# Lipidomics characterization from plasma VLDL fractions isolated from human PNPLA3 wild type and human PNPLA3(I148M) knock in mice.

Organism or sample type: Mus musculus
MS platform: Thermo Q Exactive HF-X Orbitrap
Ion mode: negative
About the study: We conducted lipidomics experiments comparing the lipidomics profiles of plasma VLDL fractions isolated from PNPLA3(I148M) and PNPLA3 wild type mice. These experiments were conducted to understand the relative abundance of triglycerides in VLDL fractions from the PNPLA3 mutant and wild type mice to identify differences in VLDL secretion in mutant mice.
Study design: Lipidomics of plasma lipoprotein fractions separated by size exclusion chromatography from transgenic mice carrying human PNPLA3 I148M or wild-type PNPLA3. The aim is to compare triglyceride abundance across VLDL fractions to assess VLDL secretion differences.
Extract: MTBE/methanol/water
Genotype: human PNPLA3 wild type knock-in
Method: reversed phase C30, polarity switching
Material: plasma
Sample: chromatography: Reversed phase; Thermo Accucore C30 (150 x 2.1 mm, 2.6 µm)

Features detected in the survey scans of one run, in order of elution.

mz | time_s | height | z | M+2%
224.9378 | 1272 | 1.6e5 | - | -
522.9112 | 1272 | 1.4e5 | - | -
486.4237 | 1272 | 1.2e5 | - | -
262.9896 | 1272 | 1.1e5 | - | -
372.1269 | 1272 | 1.1e5 | - | -
715.6144 | 1272 | 1.0e5 | - | -
244.1067 | 1272 | 9.5e4 | - | -
508.8942 | 1272 | 9.2e4 | - | -
286.0273 | 1272 | 8.9e4 | - | -
253.0892 | 1272 | 8.9e4 | - | -
314.1089 | 1273 | 1.3e5 | - | -
743.5953 | 1273 | 1.1e5 | - | -
384.0838 | 1273 | 1.1e5 | - | -
466.9449 | 1273 | 1.0e5 | - | -
315.0819 | 1273 | 1.0e5 | - | -
536.8850 | 1273 | 9.9e4 | - | -
266.9105 | 1273 | 9.5e4 | - | -
506.8724 | 1273 | 9.1e4 | - | -
737.5819 | 1273 | 9.1e4 | - | -
249.2197 | 1273 | 8.4e4 | - | -
357.0775 | 1273 | 7.7e4 | - | -
212.9877 | 1274 | 1.1e5 | - | -
460.8920 | 1274 | 7.5e4 | - | -
401.9259 | 1274 | 7.1e4 | - | -
540.8586 | 1275 | 2.0e5 | - | -
399.9604 | 1275 | 1.7e5 | - | -
467.9483 | 1275 | 1.6e5 | 2 | -
656.8863 | 1275 | 1.5e5 | - | -
510.8827 | 1275 | 1.3e5 | - | -
535.9356 | 1275 | 1.1e5 | - | -
396.8918 | 1275 | 1.0e5 | - | -
402.8854 | 1275 | 9.0e4 | - | -
249.1497 | 1275 | 9.0e4 | - | -
654.6118 | 1275 | 8.2e4 | - | -
584.8417 | 1275 | 7.7e4 | - | -
540.8357 | 1275 | 6.3e4 | - | -
593.5888 | 1275 | 2.2e5 | - | -
385.9393 | 1275 | 1.9e5 | - | -
248.7301 | 1275 | 1.9e5 | - | -
204.9702 | 1275 | 1.4e5 | - | -
264.9344 | 1275 | 1.2e5 | - | -
346.9976 | 1275 | 1.2e5 | - | -
208.0494 | 1275 | 8.3e4 | - | -
517.9215 | 1275 | 7.6e4 | - | -
334.9977 | 1275 | 7.4e4 | - | -
489.9303 | 1275 | 7.2e4 | - | -
613.5663 | 1276 | 1.7e5 | - | -
329.1584 | 1276 | 1.2e5 | - | -
542.8556 | 1276 | 1.1e5 | - | -
333.9386 | 1276 | 1.1e5 | - | -
854.9623 | 1276 | 1.1e5 | - | -
274.9769 | 1276 | 8.9e4 | - | -
557.9173 | 1276 | 8.7e4 | - | -
343.9260 | 1276 | 8.6e4 | - | -
691.6985 | 1276 | 7.2e4 | - | -
300.0817 | 1277 | 1.3e5 | - | -
386.1300 | 1277 | 1.2e5 | - | -
421.9427 | 1277 | 9.2e4 | - | -
556.8718 | 1277 | 9.0e4 | - | -
321.9446 | 1277 | 8.6e4 | - | -
377.1349 | 1277 | 5.3e4 | - | -
249.0517 | 1278 | 1.6e5 | - | -
304.1266 | 1278 | 1.0e5 | - | -
457.1671 | 1278 | 7.5e4 | - | -
358.0861 | 1279 | 1.1e5 | - | -
249.1172 | 1279 | 9.0e4 | - | -
426.9513 | 1279 | 9.0e4 | - | -
536.9293 | 1279 | 7.1e4 | - | -
224.9376 | 1280 | 2.3e5 | - | -
344.0910 | 1280 | 1.1e5 | - | -
497.4198 | 1280 | 7.4e4 | - | -
414.1248 | 1281 | 1.4e5 | - | -
243.0604 | 1281 | 1.0e5 | - | -
669.6294 | 1281 | 8.6e4 | - | -
735.7257 | 1281 | 8.6e4 | - | -
348.8700 | 1282 | 1.4e5 | - | -
596.5711 | 1282 | 9.6e4 | - | -
608.8468 | 1282 | 7.5e4 | - | -
793.6302 | 1282 | 8.8e4 | - | -
636.6397 | 1282 | 6.3e4 | - | -
362.9415 | 1283 | 6.4e4 | - | -
498.7863 | 1284 | 1.4e5 | - | -
454.4357 | 1284 | 7.4e4 | - | -
317.9654 | 1285 | 9.5e4 | - | -
344.0910 | 1286 | 8.1e4 | - | -
229.1077 | 1286 | 7.2e4 | - | -
430.0699 | 1286 | 5.6e4 | - | -
572.8879 | 1288 | 1.1e5 | - | -
538.9264 | 1288 | 8.6e4 | - | -
840.9457 | 1288 | 7.4e4 | - | -
510.8825 | 1288 | 7.3e4 | - | -
258.1212 | 1288 | 7.1e4 | - | -
357.2270 | 1289 | 5.3e4 | - | -
393.1295 | 1289 | 5.2e4 | - | -
680.6655 | 1290 | 8.3e4 | - | -
735.7255 | 1290 | 7.9e4 | - | -
247.0941 | 1290 | 7.8e4 | - | -
570.8903 | 1290 | 1.2e5 | - | -
609.5856 | 1290 | 8.4e4 | - | -
654.6115 | 1290 | 8.4e4 | - | -
